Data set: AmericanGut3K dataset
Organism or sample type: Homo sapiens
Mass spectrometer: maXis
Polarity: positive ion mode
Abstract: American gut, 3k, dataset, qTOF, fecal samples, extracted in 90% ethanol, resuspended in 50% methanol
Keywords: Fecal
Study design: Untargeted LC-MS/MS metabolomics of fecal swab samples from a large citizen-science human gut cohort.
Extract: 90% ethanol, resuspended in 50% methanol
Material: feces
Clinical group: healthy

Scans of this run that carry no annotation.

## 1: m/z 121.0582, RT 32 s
mass  Intensity
105.0470  999
98.0817  790
93.0713  766
84.0825  697
103.0549  627
78.9854  604
84.9577  418

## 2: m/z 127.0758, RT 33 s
mass  Intensity
127.0742  999
81.0697  209
84.9629  165
102.9673  83
109.0428  74
109.0622  74

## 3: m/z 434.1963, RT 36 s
mass  Intensity
434.1900  999
306.1219  165
363.1234  134
393.1714  117
278.8417  106
84.0442  95
118.0533  92
307.0334  92
230.1002  89
307.1501  89
377.2098  89
254.1749  87
258.0897  87
217.0966  84
240.1720  84
266.1017  84
288.8940  84
180.0580  78
388.1801  78
430.1089  78
187.0189  75
334.1492  75

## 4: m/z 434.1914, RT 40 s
mass  Intensity
434.1878  999
127.0782  100
169.0985  89
170.1010  87
173.0781  83
98.0936  81
387.0130  78
113.0780  74
141.0973  74
127.0514  72
145.1639  72
167.0711  72
198.0765  70
194.0648  65
289.1532  65
417.1702  65
389.1956  63
220.1482  61
271.1018  61
132.0484  59
370.9911  59
432.1440  59

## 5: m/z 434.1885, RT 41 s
mass  Intensity
434.1861  999
169.0989  128
266.0973  97
202.0791  93
392.1697  93
112.0433  83
304.1127  81
240.1668  76
342.1446  76
356.0815  74
404.9681  69
171.1165  66
199.1106  66
173.0733  64
322.1580  62
416.1952  62
393.2019  59
394.1895  59
200.0960  57
252.1671  57
273.1521  57
350.2155  57

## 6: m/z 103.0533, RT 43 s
mass  Intensity
103.0547  999
78.0399  53
77.0371  47
95.0496  42

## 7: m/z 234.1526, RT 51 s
mass  Intensity
234.1513  999
187.1454  828
86.0948  392
132.0995  364
215.1280  321
75.0658  300
127.1120  271
166.9480  235
170.1362  221
223.0769  221
119.0835  157
132.0117  157
163.0371  157
215.0866  157
142.1248  150
176.9841  150
228.0760  136
229.9686  121

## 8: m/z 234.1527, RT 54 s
mass  Intensity
86.0966  999
187.1428  999
229.0070  812
232.0885  749
132.0991  703
129.0708  640
216.1562  593
211.0536  546
195.0536  515
79.0544  484
155.9749  422
126.1261  406
169.1317  406
87.1016  390
100.0773  390
163.1466  390
188.9538  375
186.0890  344
200.0697  328
106.0831  297
141.1373  281
207.0025  281

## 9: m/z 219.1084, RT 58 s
mass  Intensity
219.1076  999
217.1055  839
165.0277  188
114.0552  183
166.0584  183
149.0194  177
212.9558  177
178.9666  166
132.1051  160
205.0455  160
98.0989  154
144.9570  154
202.1018  154
196.9189  148
202.0843  143
147.1111  126
150.9065  120
159.0054  108
184.0910  103
115.9787  97

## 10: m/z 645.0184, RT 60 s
mass  Intensity
456.8875  999
545.0197  978
431.9305  744
128.1059  723
487.1210  680
376.0733  659
485.5523  659
530.3829  659
427.9527  638
292.1146  616
540.0178  595
359.0899  574
605.7585  574
218.8894  532
427.0461  532
622.0249  532
471.0009  510
503.0547  510
290.9587  489
552.2978  489
400.9578  468
426.0114  468

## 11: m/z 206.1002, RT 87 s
mass  Intensity
188.0705  999
146.0601  300
159.0931  107
189.0745  72
117.0725  59
118.0646  50
170.0623  38
132.0784  36
144.0811  34
143.0747  33
146.1326  33
179.0096  30
117.0417  27
133.0854  22
98.0940  21
145.0876  21
144.0560  20
142.0635  19
114.9729  18
163.0264  18
121.0996  17
130.0668  17

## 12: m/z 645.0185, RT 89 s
mass  Intensity
434.9330  999
562.8630  942
385.2278  829
318.0386  603
330.4025  603
406.1295  528
562.2065  528
347.9294  490
603.8909  490
266.1154  471
361.1812  452
509.0614  452
619.1514  452
359.1821  433
168.9740  415
528.0562  415
577.6874  415
289.9812  396
545.1147  396
499.1334  377
448.0890  358
186.9628  339

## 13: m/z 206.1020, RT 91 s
mass  Intensity
188.0719  999
146.0601  556
144.0818  172
159.0939  105
118.0665  87
189.0737  77
119.0696  40
145.0851  39
146.0303  39
170.0596  39
147.0600  32
132.0806  31
160.0912  27
84.9608  27
143.0753  26
145.0338  22
109.1002  21
93.0698  20
130.0678  20
159.0730  20
117.0709  19
142.0661  19

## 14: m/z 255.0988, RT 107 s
mass  Intensity
239.1493  999
133.0873  239
89.0606  204
240.1501  92
255.0960  55
151.0971  37
164.0721  32
177.1087  29
221.1474  26
147.1261  24
90.0609  23
209.1420  20
208.1203  19
120.0808  19
237.0953  19
116.0715  18
179.0704  18
208.0927  17
252.0530  17
253.0495  17
250.9526  16
133.1318  16

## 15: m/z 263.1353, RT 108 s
mass  Intensity
261.1318  999
263.1391  303
239.0202  52
148.0572  34
79.0151  30
133.0864  27
134.0583  27
217.1378  25
160.0795  25
172.0486  25
226.1237  24
223.8726  23
209.9550  22
177.0608  20
244.0822  19
245.0430  18
255.1246  18
260.7805  18
185.0179  17
200.0786  17
223.0951  17

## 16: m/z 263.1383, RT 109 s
mass  Intensity
261.1311  999
86.0970  37
221.0779  31
180.0467  21
175.0765  21
177.0549  19
137.0627  19
131.0679  18
261.0776  18
124.9903  16
226.8737  12

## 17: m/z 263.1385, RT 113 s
mass  Intensity
261.1331  999
263.1395  476
261.0892  86
86.0951  73
241.1400  44
218.1102  41
245.1112  41
185.0379  37
135.0231  35
159.0918  34
234.9532  34
235.1114  34
252.9557  32
250.9348  31
252.1027  31
253.9788  30
176.0053  29
223.0367  29
204.0928  28
123.0719  26
144.0808  26
255.0943  25

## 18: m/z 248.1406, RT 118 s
mass  Intensity
248.1394  999
156.0817  130
232.1063  130
215.0631  124
144.0670  108
205.0133  108
136.0782  91
221.0346  88
161.0136  83
159.0343  77
131.0601  69
169.0312  69
204.0105  69
237.0576  66
124.0893  63
98.9844  61
130.0562  61
206.9252  61
188.0706  58
185.0739  55
202.0815  55
128.0612  52

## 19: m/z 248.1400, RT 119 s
mass  Intensity
248.1413  999
212.0723  76
149.0558  70
190.0748  70
137.0581  66
116.0687  62
203.1067  62
201.1208  56
143.0731  54
170.9120  54
201.0259  54
202.0926  52
239.0163  50
121.0596  48
135.0626  48
174.0865  48
229.0710  48
231.0880  48
232.0577  48
155.0549  46
204.1528  46
211.9065  46

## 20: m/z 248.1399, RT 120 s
mass  Intensity
248.1402  999
157.0813  144
220.9679  123
156.0815  120
231.1162  104
162.1067  88
120.0771  83
102.0569  80
186.1602  77
166.9996  69
194.1084  69
165.0629  67
150.0441  64
170.0599  61
232.9767  61
110.0719  59
230.0762  59
189.1037  56
204.0111  56
230.1215  56
173.0880  53
241.0478  51

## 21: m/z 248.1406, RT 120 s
mass  Intensity
248.1403  999
124.0871  114
174.0919  85
204.1503  82
128.0629  64
156.0784  59
150.8455  55
102.0556  54
188.1050  54
224.9598  52
126.9666  51
149.0634  51
165.1141  51
122.0650  49
145.0860  49
166.0837  49
116.0515  47
115.0499  46
225.9901  46
181.0660  42
232.0858  42
203.1306  41

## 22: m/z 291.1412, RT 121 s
mass  Intensity
291.1427  999
259.1190  189
156.0783  109
239.2638  89
120.0825  83
244.0392  81
255.0049  74
136.0547  72
203.0529  72
258.1057  72
260.8976  72
144.1067  67
174.0397  65
136.0785  63
169.0774  63
193.0047  63
204.9814  63
98.9744  59
225.0989  59
277.6915  57
245.1136  54
247.1058  54

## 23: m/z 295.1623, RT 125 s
mass  Intensity
136.0748  999
295.1661  264
103.0519  83
254.1001  80
173.0641  78
279.1063  78
137.0865  76
151.0976  76
199.0210  74
125.0683  72
167.0862  67
187.1154  65
215.9565  65
258.1556  65
119.0502  63
250.1489  63
237.0749  60
112.0762  58
133.0718  58
148.9916  58
198.8618  56
268.0529  56

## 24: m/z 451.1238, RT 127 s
mass  Intensity
451.1230  999
331.1671  161
371.1680  111
243.0849  97
288.0765  79
345.7036  62
283.0707  58
319.1883  58
136.0879  56
290.7815  56
142.9362  54
244.3101  54
429.0656  54
184.1397  52
341.2256  52
449.2183  52
171.1493  51
293.0903  51
373.0629  49
168.1093  45
215.1030  45
245.0383  45

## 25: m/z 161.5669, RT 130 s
mass  Intensity
139.0507  999
148.0584  525
126.0446  311
145.0174  189
135.0493  150
100.9921  130
137.1193  117
139.9846  97
147.0503  92
122.9955  89
100.9771  84
104.0283  76
113.0363  74
120.8727  74
149.0589  71
140.0526  69
154.9973  69
153.0121  64
150.1525  56
143.0014  43

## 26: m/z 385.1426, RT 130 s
mass  Intensity
237.0580  999
385.1470  548
181.0878  370
326.1059  287
194.0411  177
314.1084  162
225.0586  153
204.0266  142
132.0144  118
207.0145  107
295.0812  107
191.1075  103
133.0719  96
195.1029  96
196.0634  96
365.1282  92
124.0314  81
193.0443  79
383.1165  75
148.0188  72
239.0849  72
178.0134  70

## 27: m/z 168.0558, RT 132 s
mass  Intensity
168.0547  999
139.0547  251
148.0570  236
126.0454  175
84.9593  143
125.9890  82
91.0245  79
150.0175  66
165.0607  63
135.0513  57
143.9980  54
162.0099  54
126.9474  50
155.0542  50
119.0373  45
139.9743  45
110.9751  41
163.0320  39
149.9139  36

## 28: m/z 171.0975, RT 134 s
mass  Intensity
171.0967  999
148.0125  88
121.0879  79
153.0902  74
118.0639  72
143.0735  72
102.0128  65
123.0393  63
119.0263  58
149.9347  58
84.9583  53
119.0023  51
128.9870  51
159.0703  51
146.0604  49
129.9897  46
82.0671  44
160.0684  44
96.0876  37

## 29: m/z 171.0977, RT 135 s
mass  Intensity
171.1006  999
82.0640  112
109.1051  100
86.9685  98
115.0516  88
125.9487  88
150.0129  67
130.0123  65
148.0168  65
134.0979  60
84.9603  53
88.9510  39

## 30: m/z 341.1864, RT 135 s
mass  Intensity
341.1844  999
200.1357  181
200.0624  145
225.0284  122
275.1377  122
213.0956  120
205.1012  109
147.1176  106
175.0714  97
177.0753  97
133.0836  95
295.1216  95
304.9597  95
173.0850  92
172.0842  86
266.1445  83
296.9859  83
339.1911  83
188.0358  81
247.0805  81
280.1287  81
143.0584  78

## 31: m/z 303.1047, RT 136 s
mass  Intensity
303.1072  999
231.0818  316
185.1214  124
301.1174  94
257.0126  92
134.0939  89
239.0002  87
99.0416  80
147.1184  80
288.1472  80
169.1286  78
199.0624  78
301.1841  78
157.0547  76
199.1904  73
90.0640  69
206.0647  69
240.1504  69
285.1740  69
251.8932  66
160.0788  64
232.0983  64

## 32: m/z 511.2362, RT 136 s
mass  Intensity
511.2340  999
509.1650  432
349.1853  195
253.0915  93
251.1528  72
319.7995  68
445.1179  66
378.8894  64
114.0691  62
209.1046  62
470.1431  62
258.1028  60
270.1155  59
115.0489  57
309.0489  57
131.0501  53
247.1274  53
272.0488  53
300.9931  53
427.0445  53
129.1063  51
369.8812  51

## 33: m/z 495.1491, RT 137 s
mass  Intensity
495.1468  999
493.2406  78
375.2043  70
155.8512  54
440.4556  54
331.8369  43
493.1700  43
415.2062  42
147.0524  36
218.1197  36
288.1185  36
305.1747  35
459.3800  34
188.9148  33
371.9978  33
479.1074  33
145.0888  32
214.1229  32
255.0393  32
276.1622  32
328.1679  32
335.9677  32

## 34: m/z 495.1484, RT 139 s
mass  Intensity
495.1473  999
183.0804  107
375.1907  65
243.1248  61
437.1282  55
277.1252  48
341.1341  48
112.0853  45
149.0982  42
125.9417  40
186.0918  40
447.6519  40
493.2218  40
379.2289  39
257.0752  34
365.1361  34
457.7626  34
492.2617  34
207.0525  33
265.0621  32
291.9323  32
374.2385  32

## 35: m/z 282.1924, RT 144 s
mass  Intensity
282.1898  999
89.0596  314
133.0890  283
177.1140  244
265.1613  227
188.0695  158
120.0829  117
147.1055  93
261.0953  93
121.0730  85
244.1113  80
237.0745  78
256.0998  78
265.0956  76
84.0762  73
133.0610  73
129.1003  71
86.0996  68
223.0610  68
243.0789  68
193.9293  66
227.0547  66

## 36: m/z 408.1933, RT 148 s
mass  Intensity
408.1934  999
275.1114  64
363.1592  63
305.1577  59
319.1366  58
214.0504  43
406.1446  36
243.0655  32
321.1253  32
387.6931  30
365.1694  29
393.8311  28
172.0356  25
131.1261  24
328.1176  24
339.2338  24
148.1092  22
125.0215  22
187.0362  22
263.0798  21
330.1389  21
341.1727  21

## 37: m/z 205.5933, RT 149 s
mass  Intensity
183.0785  999
161.0665  637
163.0265  228
189.0437  209
181.0410  193
145.0153  153
139.0520  125
148.0576  122
126.0455  97
162.0675  88
100.9917  73
160.0558  56
152.0586  56
183.0504  49
124.9877  37
141.0967  33
138.9066  31
182.0151  31
128.0381  30
161.0068  30
174.0753  28
177.0395  28

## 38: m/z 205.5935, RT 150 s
mass  Intensity
183.0800  999
161.0667  633
163.0278  234
145.0196  170
189.0439  139
181.0388  120
139.0515  117
174.0732  101
126.0443  78
148.0585  63
157.0163  52
184.0744  52
162.0668  47
167.9789  46
179.0266  45
139.0199  43
149.0583  41
160.0627  40
202.0233  38
100.9902  32
190.0470  32
129.1041  30

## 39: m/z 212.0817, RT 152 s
mass  Intensity
212.0818  999
183.0784  584
207.0566  381
139.0543  230
161.0668  230
111.0223  151
137.0133  139
95.0719  127
136.1218  118
160.0449  106
201.0753  106
133.0926  103
162.0708  100
93.0535  97
147.0406  97
174.0743  94
145.0188  91
190.0681  91
135.0490  85
146.0365  82
205.0329  82
83.0200  79

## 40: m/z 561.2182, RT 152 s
mass  Intensity
481.2632  999
293.0182  187
482.2660  177
333.1050  86
483.2685  61
373.0074  54
140.0667  53
421.0051  53
537.1384  53
559.2488  53
143.1162  51
328.1586  51
461.1812  51
293.1476  50
335.6783  50
386.4430  49
185.0844  47
365.1468  47
445.1516  47
480.0188  47
201.1225  46
136.0760  44

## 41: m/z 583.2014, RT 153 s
mass  Intensity
583.2026  999
463.2484  215
567.2734  98
483.2612  74
482.2640  67
580.2021  61
393.2119  54
464.2573  44
465.2617  43
485.6512  40
165.0955  39
271.0152  39
580.1545  38
581.2382  37
207.0857  36
213.0454  36
251.0182  36
291.1265  36
398.8683  36
270.1260  35
431.0927  35
95.0494  34

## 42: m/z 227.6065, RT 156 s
mass  Intensity
205.0928  999
207.0549  652
183.0785  475
161.0660  439
163.0298  410
189.0435  198
145.0201  178
181.0428  110
139.0506  72
206.0962  61
148.0564  60
174.0693  52
160.0581  45
196.0852  38
100.9932  38
208.0564  37
226.0625  34
181.9494  32
167.0193  31

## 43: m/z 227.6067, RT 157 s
mass  Intensity
205.0920  999
183.0793  589
207.0540  506
161.0646  419
163.0293  249
139.0530  167
189.0477  140
145.0180  106
206.0926  87
126.0437  77
181.0419  64
186.9577  57
148.0567  49
89.0570  46
205.0449  43
152.0685  39
141.0157  38
147.0516  38
196.0761  38
143.0038  37
225.1164  37
100.0299  36

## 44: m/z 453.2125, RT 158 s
mass  Intensity
451.2152  999
393.2099  125
453.2145  92
394.2118  20

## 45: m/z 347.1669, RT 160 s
mass  Intensity
347.1697  999
345.1536  311
345.1884  111
187.1467  102
336.1581  61
142.1207  55
164.0689  54
163.0917  50
276.0360  49
224.0117  45
187.0840  44
211.0439  44
223.1430  44
321.0081  42
319.0333  40
168.0652  39
223.0817  38
159.0889  37
193.0755  37
268.1230  37
330.0146  37
196.0987  36

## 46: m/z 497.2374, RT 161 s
mass  Intensity
495.2403  999
497.2370  692
451.2115  14
407.1949  13
452.2337  12
363.1626  11
319.1341  10

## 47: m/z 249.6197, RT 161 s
mass  Intensity
227.1053  999
207.0544  434
205.0921  338
163.0281  282
233.0697  261
183.0776  227
161.0666  217
145.0173  162
139.0512  123
181.0388  115
189.0457  76
234.0731  72
218.1026  71
225.0669  66
89.0601  54
196.0860  53
231.0560  40
174.0751  38
180.0388  37
138.0442  34
183.0113  28
187.0314  28

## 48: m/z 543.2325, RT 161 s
mass  Intensity
497.2277  999
207.0537  173
498.2336  170
251.0777  162
277.0990  141
321.1230  113
541.2900  113
453.1994  85
523.2686  84
409.1851  60
499.2213  55
145.0164  54
181.0356  51
365.1448  51
303.1067  48
347.1335  47
543.2386  44
233.0772  36
189.0459  35
163.0218  34
231.0589  29
218.0550  27

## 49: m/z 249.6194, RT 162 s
mass  Intensity
227.1051  999
207.0542  454
205.0927  387
233.0713  365
161.0665  345
189.0439  274
163.0285  270
145.0171  261
183.0804  248
139.0532  164
181.0399  128
174.0740  126
225.0631  96
196.0873  76
89.0602  58
228.1055  55
215.0594  47
218.1033  39
229.1007  33
161.0130  32
208.0620  32

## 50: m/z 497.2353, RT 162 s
mass  Intensity
495.2417  999
497.2362  634
437.2342  13
227.1049  11

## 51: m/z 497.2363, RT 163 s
mass  Intensity
495.2414  999
497.2374  260
437.2363  88
438.2376  26
495.1651  12

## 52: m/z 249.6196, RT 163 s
mass  Intensity
227.1046  999
205.0927  535
233.0695  497
183.0780  488
207.0533  427
161.0637  406
163.0284  288
189.0462  266
145.0174  252
139.0513  193
181.0375  155
218.1001  152
174.0737  151
148.0578  90
196.0838  69
126.0437  65
225.0693  64
161.0137  53
80.8734  49
175.0767  47
89.0603  45

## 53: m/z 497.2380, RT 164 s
mass  Intensity
495.2413  999
497.2393  109
437.2345  107
438.2373  24

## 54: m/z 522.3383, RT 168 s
mass  Intensity
503.3066  999
520.3334  896
133.0862  514
89.0602  501
177.1126  236
504.3100  216
221.1389  63
522.3381  53
505.3131  52
265.1643  42
87.0446  40
309.1909  35
459.2802  31
271.1306  31
134.0898  31
415.2531  24
90.0638  22
131.0709  22
353.2165  20
178.1160  20
175.0976  18
397.2442  16

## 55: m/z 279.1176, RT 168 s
mass  Intensity
279.1182  999
204.0719  588
120.0808  517
86.0982  375
179.0008  300
160.0457  269
205.0926  217
196.0881  200
147.0383  179
227.1032  161
151.0307  148
182.0630  148
235.0949  148
168.0562  138
132.9589  134
207.0525  129
277.0918  129
174.0691  115
89.0638  113
133.0833  111
163.0291  108
205.0164  106

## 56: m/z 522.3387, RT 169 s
mass  Intensity
503.3064  999
520.3328  924
133.0863  482
89.0602  480
177.1125  232
504.3098  232
221.1391  77
522.3370  55
505.3115  51
87.0446  43
265.1658  38
134.0902  33
459.2798  27
309.1915  23
90.0639  22
353.2197  21
178.1154  19
371.2284  18
271.1300  18
175.0972  17
131.0710  16
327.2015  15

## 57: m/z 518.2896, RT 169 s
mass  Intensity
503.3067  999
133.0863  426
89.0602  360
177.1127  206
504.3102  150
221.1391  68
265.1651  41
87.0444  33
103.0394  31
459.2794  25
415.2520  22
309.1927  22
131.0716  21
397.2427  20
175.0970  20
134.0904  19
353.2189  18
90.0631  15
283.1768  15
178.1146  13
327.2003  11
371.2249  11

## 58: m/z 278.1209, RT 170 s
mass  Intensity
278.1207  999
251.0783  159
227.1013  139
182.0594  117
138.0318  116
147.0407  109
207.0548  109
161.0650  103
177.0374  93
155.0248  74
141.0663  71
204.0756  71
152.0602  69
235.0919  66
205.1019  63
118.0564  60
267.0994  60
177.0600  58
181.0636  58
213.9207  58
126.0461  55
148.0397  55

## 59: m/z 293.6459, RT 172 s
mass  Intensity
271.1313  999
251.0809  589
207.0560  466
233.0705  413
277.0963  376
249.1194  334
161.0659  296
227.1052  227
218.1025  192
163.0288  188
89.0606  165
189.0446  159
145.0179  157
183.0798  153
181.0383  138
196.0861  134
174.0741  132
205.0911  113
225.0668  102
208.0584  84
240.1133  79
139.0517  78

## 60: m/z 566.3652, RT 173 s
mass  Intensity
564.3596  999
547.3333  652
133.0862  318
89.0600  285
548.3356  172
177.1130  142
566.3652  61
221.1394  45
549.3379  40
309.1915  29
265.1645  28
87.0441  24
134.0901  21
293.1440  21
353.2181  19
131.0704  16
503.3101  15
178.1159  14
175.0964  13
459.2790  13
90.0636  11
397.2456  11

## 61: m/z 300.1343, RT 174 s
mass  Intensity
300.1330  999
203.0746  231
147.0432  139
204.0724  127
220.0930  116
271.1317  112
233.0696  96
247.1112  92
181.0610  89
155.0485  81
179.0018  81
196.0858  80
161.0714  77
182.0592  73
195.0529  72
221.0679  68
147.1258  63
205.0149  59
193.1401  57
239.0979  56
263.1226  55
272.1412  53

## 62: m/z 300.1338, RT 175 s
mass  Intensity
300.1320  999
277.0942  125
207.0549  106
152.0579  92
225.0858  89
146.0440  88
247.0915  71
181.0634  70
126.0565  68
160.9949  68
162.9939  67
169.0224  58
195.0668  56
86.0962  55
157.0565  54
257.0734  54
218.0657  52
271.0598  51
297.9158  51
196.0855  49
205.0806  49
269.1146  49

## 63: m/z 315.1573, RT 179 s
mass  Intensity
315.1578  999
293.1436  82
251.0813  62
277.0951  62
207.0536  61
89.0604  43
233.0737  42
271.1327  42
133.0846  38
189.0452  37
196.0915  30
163.0288  29
294.1461  25
240.1097  25
145.0125  23
218.0989  22
188.1039  22
161.0647  18
183.0755  18
181.0409  17
166.0922  17
252.0826  15
